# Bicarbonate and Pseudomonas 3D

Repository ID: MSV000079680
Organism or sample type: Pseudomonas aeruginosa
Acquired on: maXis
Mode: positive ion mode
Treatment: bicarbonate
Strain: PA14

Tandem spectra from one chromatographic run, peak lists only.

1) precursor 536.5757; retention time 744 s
(81.0705 0.08)
(109.1024 0.08)
(121.1021 0.06)
(123.0833 0.07)
(130.1553 0.06)
(170.0556 0.07)
(173.1333 0.07)
(183.1962 0.08)
(219.2083 0.06)
(223.1727 0.08)
(252.2867 0.06)
(256.2654 0.09)
(264.2700 0.08)
(265.2650 0.07)
(279.2432 0.06)
(282.2728 0.09)
(284.2937 0.11)
(285.2927 0.06)
(299.0697 0.10)
(302.1354 0.07)
(311.2918 0.07)
(335.2865 0.06)
(432.2025 0.06)
(493.5483 0.07)
(503.4767 0.08)
(533.4093 0.06)
(534.3572 0.07)
(536.5758 1.00)

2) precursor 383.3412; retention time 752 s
(86.0562 0.10)
(110.8717 0.14)
(111.0936 0.17)
(122.1083 0.16)
(122.9533 0.14)
(123.0745 0.12)
(124.0888 0.14)
(136.1114 0.12)
(141.0510 0.11)
(159.0890 0.12)
(171.0941 0.12)
(172.0914 0.16)
(211.1494 0.11)
(214.2542 0.13)
(220.2073 0.11)
(221.1552 0.12)
(246.1185 0.10)
(251.1365 0.09)
(263.1269 0.10)
(268.1973 0.09)
(293.1577 0.11)
(301.2137 0.12)
(313.1772 0.09)
(328.2627 0.09)
(341.2090 0.13)
(380.2391 0.10)
(381.1971 0.10)
(383.3437 1.00)

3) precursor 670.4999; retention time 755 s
(109.1017 0.18)
(118.8769 0.15)
(183.1263 0.16)
(205.0788 0.13)
(255.2431 0.17)
(263.1397 0.17)
(265.1524 0.14)
(279.2234 0.14)
(284.2648 0.13)
(316.2273 0.14)
(329.2393 0.14)
(338.9582 0.13)
(360.1354 0.15)
(375.3208 0.13)
(384.3705 0.13)
(407.0172 0.13)
(413.1962 0.13)
(475.2603 0.15)
(487.2392 0.13)
(490.3502 0.15)
(505.1710 0.14)
(573.4949 0.14)
(598.5933 0.19)
(625.5397 0.18)
(667.3964 0.16)
(667.5749 0.27)
(667.6754 0.14)
(670.5032 1.00)

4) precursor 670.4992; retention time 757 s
(89.0600 0.14)
(137.0593 0.11)
(137.0802 0.13)
(149.1070 0.12)
(156.1000 0.11)
(174.1052 0.11)
(175.0559 0.11)
(177.0871 0.11)
(192.9685 0.12)
(204.1320 0.12)
(254.2584 0.10)
(265.2690 0.10)
(275.1595 0.12)
(332.2870 0.12)
(347.2003 0.13)
(410.4372 0.10)
(446.2519 0.16)
(467.9781 0.11)
(499.2066 0.10)
(526.9989 0.10)
(532.3973 0.10)
(559.3805 0.23)
(559.5383 0.11)
(583.5449 0.11)
(609.3945 0.12)
(616.5403 0.10)
(667.3213 0.11)
(670.5021 1.00)

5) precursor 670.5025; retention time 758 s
(103.0343 0.10)
(124.0843 0.16)
(139.1171 0.11)
(155.1477 0.09)
(221.0043 0.09)
(231.2171 0.09)
(232.9098 0.11)
(233.1313 0.09)
(275.1989 0.09)
(283.2602 0.09)
(288.1960 0.09)
(311.2978 0.09)
(344.3370 0.12)
(359.3322 0.11)
(387.2440 0.10)
(419.3239 0.09)
(446.2628 0.14)
(475.1258 0.09)
(534.2422 0.09)
(539.2666 0.10)
(558.3802 0.18)
(559.3781 0.20)
(559.4089 0.14)
(667.3544 0.09)
(667.3950 0.17)
(667.5262 0.11)
(668.3765 0.12)
(670.5015 1.00)

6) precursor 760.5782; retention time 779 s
(102.1265 0.11)
(121.1001 0.14)
(124.0845 0.11)
(165.1101 0.11)
(184.0722 1.00)
(185.0710 0.12)
(226.9482 0.12)
(243.0039 0.11)
(250.2459 0.13)
(254.9849 0.11)
(255.0611 0.13)
(265.2659 0.13)
(319.2428 0.10)
(321.1743 0.12)
(335.1595 0.16)
(351.0721 0.14)
(355.0637 0.11)
(355.1024 0.11)
(357.0716 0.11)
(373.0985 0.11)
(497.3388 0.12)
(553.3912 0.11)
(621.2681 0.11)
(621.5499 0.10)
(757.5627 0.17)
(757.6396 0.10)
(758.4880 0.12)
(760.5873 0.23)

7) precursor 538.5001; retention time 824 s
(142.9981 0.16)
(195.0559 0.16)
(227.0466 0.16)
(332.2901 0.22)
(341.4032 0.19)
(353.7919 0.16)
(364.8088 0.16)
(368.8978 0.19)
(386.4765 0.39)
(387.8424 0.16)
(395.4839 1.00)
(395.7666 0.17)
(408.3011 0.19)
(413.3978 0.17)
(418.3961 0.20)
(421.7899 0.17)
(423.9522 0.17)
(424.4695 0.21)
(429.2937 0.18)
(433.4677 0.28)
(442.4872 0.41)
(447.0432 0.17)
(451.4910 0.66)
(464.3509 0.16)
(480.4739 0.18)
(492.3677 0.18)
(498.4966 0.30)
(507.5044 0.21)

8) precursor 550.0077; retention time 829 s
(95.0083 0.25)
(115.9595 1.00)
(116.9643 0.36)
(131.9758 0.18)
(133.9685 0.24)
(165.9410 0.17)
(205.0188 0.17)
(394.4707 0.19)
(411.9644 0.17)
(417.2058 0.17)
(421.4823 0.18)
(438.4649 0.16)
(440.4693 0.16)
(440.9867 0.17)
(441.4669 0.17)
(452.7140 0.18)
(497.3247 0.17)
(497.5331 0.19)
(500.6505 0.18)
(504.1703 0.18)
(510.0034 0.20)
(510.4855 0.19)
(514.9932 0.18)
(519.0203 0.27)
(526.9901 0.42)
(527.4831 0.17)
(528.0073 0.18)
(532.6398 0.20)
